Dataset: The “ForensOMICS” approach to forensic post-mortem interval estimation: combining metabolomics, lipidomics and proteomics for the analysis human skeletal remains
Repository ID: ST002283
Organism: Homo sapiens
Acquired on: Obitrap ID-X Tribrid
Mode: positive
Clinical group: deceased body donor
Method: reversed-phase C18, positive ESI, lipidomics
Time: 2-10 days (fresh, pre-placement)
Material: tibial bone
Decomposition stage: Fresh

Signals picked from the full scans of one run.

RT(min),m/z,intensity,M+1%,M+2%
13.78,876.8010,1.0e6,-,-
13.82,661.9608,5.6e5,65,-
13.83,932.8648,1.8e6,74,-
13.83,612.7618,1.2e6,-,-
13.83,581.7039,9.2e5,-,-
13.83,627.7722,6.7e5,-,-
13.84,578.7483,7.4e5,-,-
13.84,911.8047,6.7e5,73,-
13.85,577.8696,5.3e5,-,-
13.89,533.3419,5.7e5,-,-
13.91,848.7702,7.8e5,-,-
13.95,1185.8500,1.0e6,-,-
13.95,837.5922,6.5e5,-,-
13.95,867.1025,5.9e5,-,-
14.00,504.7032,9.6e5,-,-
14.02,874.7865,1.0e6,54,-
14.02,876.8011,9.9e5,63,-
14.09,695.1483,8.0e5,-,-
14.09,932.6411,5.9e5,-,-
14.11,582.0385,8.5e5,-,-
14.19,967.6661,9.0e5,-,-
14.22,801.0631,8.8e5,-,-
14.22,1126.8317,7.5e5,-,-
14.22,703.5390,7.0e5,-,-
14.22,495.3593,6.5e5,-,-
14.22,656.7890,5.8e5,-,-
14.23,598.4211,8.8e5,-,-
14.23,848.7704,8.3e5,-,-
14.23,640.4058,5.9e5,-,-
14.29,695.8175,6.3e5,-,-
14.33,553.0219,6.0e5,-,-
14.39,695.4830,8.4e5,-,-
14.39,461.8668,5.3e5,-,-
14.41,447.3492,5.4e5,-,-
14.45,874.7860,1.1e6,-,-
14.45,567.0284,1.0e6,-,-
14.45,876.8015,9.5e5,-,-
14.45,848.7697,8.3e5,-,-
14.45,890.7803,7.5e5,-,-
14.45,902.8175,7.3e5,-,-
